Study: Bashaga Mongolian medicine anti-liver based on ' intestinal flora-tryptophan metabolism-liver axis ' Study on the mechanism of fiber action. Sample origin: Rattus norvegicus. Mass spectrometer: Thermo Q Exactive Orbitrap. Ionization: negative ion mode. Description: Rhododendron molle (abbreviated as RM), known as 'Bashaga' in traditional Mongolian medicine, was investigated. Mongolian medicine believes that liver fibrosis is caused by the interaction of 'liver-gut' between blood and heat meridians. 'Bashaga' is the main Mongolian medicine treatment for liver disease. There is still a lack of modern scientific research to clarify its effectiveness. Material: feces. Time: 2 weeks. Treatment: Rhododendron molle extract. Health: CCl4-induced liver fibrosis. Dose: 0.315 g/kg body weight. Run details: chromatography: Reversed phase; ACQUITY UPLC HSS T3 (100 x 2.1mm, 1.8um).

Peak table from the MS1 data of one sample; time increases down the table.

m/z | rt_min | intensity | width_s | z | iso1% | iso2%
231.943 | 8.03 | 5.6e4 | 96 | - | - | -
422.090 | 8.03 | 5.3e4 | 9 | - | - | -
491.374 | 8.03 | 4.5e4 | 11 | - | - | -
269.906 | 8.03 | 3.6e4 | 15 | - | - | -
242.887 | 8.06 | 5.7e4 | 24 | - | - | -
537.378 | 8.06 | 3.5e4 | 26 | - | - | -
433.332 | 8.10 | 3.2e5 | 11 | 1 | 26 | -
576.332 | 8.10 | 3.0e5 | 9 | 1 | 34 | -
501.321 | 8.10 | 1.3e5 | 9 | - | - | -
343.249 | 8.10 | 1.3e5 | 15 | - | - | -
601.246 | 8.10 | 9.9e4 | 7 | - | - | -
624.351 | 8.10 | 7.8e4 | 11 | - | - | -
235.926 | 8.10 | 7.8e4 | 65 | - | - | -
225.897 | 8.10 | 6.9e4 | 22 | - | - | -
417.301 | 8.14 | 3.6e5 | 9 | 1 | 31 | -
725.395 | 8.14 | 3.5e5 | 9 | 1 | 43 | -
289.181 | 8.14 | 1.8e5 | 7 | - | - | -
215.868 | 8.14 | 1.6e5 | 24 | - | - | -
219.845 | 8.14 | 1.6e5 | 78 | - | - | -
489.322 | 8.14 | 1.4e5 | 11 | - | - | -
221.842 | 8.14 | 1.2e5 | 65 | - | - | -
217.865 | 8.14 | 1.0e5 | 26 | - | - | -
232.858 | 8.14 | 1.0e5 | 41 | - | - | -
127.869 | 8.14 | 9.1e4 | 46 | - | - | -
249.848 | 8.14 | 8.2e4 | 48 | - | - | -
443.316 | 8.14 | 7.4e4 | 26 | - | - | -
234.855 | 8.14 | 5.7e4 | 57 | - | - | -
161.849 | 8.14 | 5.1e4 | 81 | - | - | -
540.298 | 8.14 | 3.6e4 | 15 | - | - | -
441.192 | 8.14 | 3.6e4 | 20 | - | - | -
229.874 | 8.14 | 3.4e4 | 18 | - | - | -
222.829 | 8.17 | 3.5e5 | 91 | - | - | -
587.358 | 8.17 | 3.4e5 | 9 | - | - | -
224.826 | 8.17 | 3.2e5 | 85 | - | - | -
683.385 | 8.17 | 2.1e5 | 15 | 1 | 35 | -
257.819 | 8.17 | 1.9e5 | 89 | - | - | -
205.839 | 8.17 | 1.7e5 | 72 | - | - | -
125.872 | 8.17 | 1.6e5 | 46 | - | - | -
207.836 | 8.17 | 1.4e5 | 102 | - | - | -
950.580 | 8.17 | 1.2e5 | 22 | 1 | 66 | 29
396.311 | 8.17 | 1.2e5 | 9 | - | - | -
447.348 | 8.17 | 1.1e5 | 11 | - | - | -
464.346 | 8.17 | 1.0e5 | 26 | - | - | -
639.395 | 8.17 | 8.2e4 | 18 | 1 | 36 | -
353.269 | 8.17 | 7.5e4 | 15 | - | - | -
157.862 | 8.17 | 6.3e4 | 44 | - | - | -
209.833 | 8.17 | 6.2e4 | 24 | - | - | -
163.846 | 8.17 | 5.4e4 | 28 | - | - | -
453.264 | 8.17 | 5.0e4 | 13 | - | - | -
246.864 | 8.17 | 4.6e4 | 39 | - | - | -
425.269 | 8.17 | 4.5e4 | 15 | - | - | -
435.311 | 8.17 | 3.7e4 | 13 | - | - | -
145.941 | 8.17 | 3.4e4 | 46 | - | - | -
391.918 | 8.17 | 3.2e4 | 30 | - | - | -
170.870 | 8.17 | 3.1e4 | 20 | - | - | -
457.332 | 8.21 | 5.1e5 | 9 | 1 | 29 | -
335.259 | 8.21 | 3.6e5 | 9 | - | - | -
451.343 | 8.21 | 3.2e5 | 9 | - | - | -
603.425 | 8.21 | 6.6e4 | 17 | - | - | -
197.905 | 8.21 | 5.9e4 | 48 | - | - | -
494.357 | 8.21 | 5.8e4 | 11 | - | - | -
243.196 | 8.25 | 2.9e5 | 9 | - | - | -
461.327 | 8.25 | 2.6e5 | 13 | 1 | 32 | -
489.358 | 8.25 | 1.5e5 | 13 | 1 | 33 | -
623.452 | 8.25 | 1.5e5 | 39 | 1 | 37 | -
469.296 | 8.25 | 1.2e5 | 9 | - | - | -
513.288 | 8.25 | 1.1e5 | 13 | - | - | -
418.263 | 8.25 | 1.0e5 | 9 | - | - | -
341.215 | 8.25 | 9.8e4 | 9 | - | - | -
466.293 | 8.25 | 9.4e4 | 13 | - | - | -
381.264 | 8.25 | 3.5e4 | 17 | - | - | -
537.289 | 8.28 | 4.0e5 | 20 | 1 | 33 | -
698.910 | 8.28 | 2.7e5 | 52 | - | - | -
445.332 | 8.28 | 1.9e5 | 11 | - | - | -
432.137 | 8.28 | 1.8e5 | 26 | 1 | 21 | -
385.236 | 8.28 | 1.8e5 | 9 | - | - | -
361.238 | 8.28 | 1.8e5 | 9 | - | - | -
463.179 | 8.28 | 1.5e5 | 9 | - | - | -
433.295 | 8.28 | 1.3e5 | 11 | - | - | -
604.195 | 8.28 | 1.2e5 | 9 | - | - | -
503.338 | 8.28 | 1.2e5 | 11 | - | - | -
568.217 | 8.28 | 1.1e5 | 11 | - | - | -
337.238 | 8.28 | 1.0e5 | 11 | - | - | -
539.303 | 8.28 | 9.2e4 | 13 | - | - | -
448.231 | 8.28 | 9.1e4 | 9 | - | - | -
459.156 | 8.28 | 8.3e4 | 24 | - | - | -
437.312 | 8.28 | 8.2e4 | 9 | - | - | -
485.290 | 8.28 | 7.4e4 | 17 | - | - | -
515.304 | 8.28 | 6.8e4 | 13 | - | - | -
293.249 | 8.28 | 5.6e4 | 11 | - | - | -
468.296 | 8.28 | 5.3e4 | 22 | - | - | -
373.238 | 8.32 | 4.9e5 | 9 | 1 | 23 | -
493.301 | 8.32 | 3.2e5 | 11 | 1 | 26 | -
602.178 | 8.32 | 1.9e5 | 7 | - | - | -
604.173 | 8.32 | 1.9e5 | 7 | - | - | -
601.410 | 8.32 | 1.6e5 | 11 | - | - | -
399.254 | 8.32 | 1.6e5 | 7 | - | - | -
561.327 | 8.32 | 1.4e5 | 9 | - | - | -
551.395 | 8.32 | 7.4e4 | 59 | - | - | -
532.925 | 8.32 | 7.4e4 | 44 | - | - | -
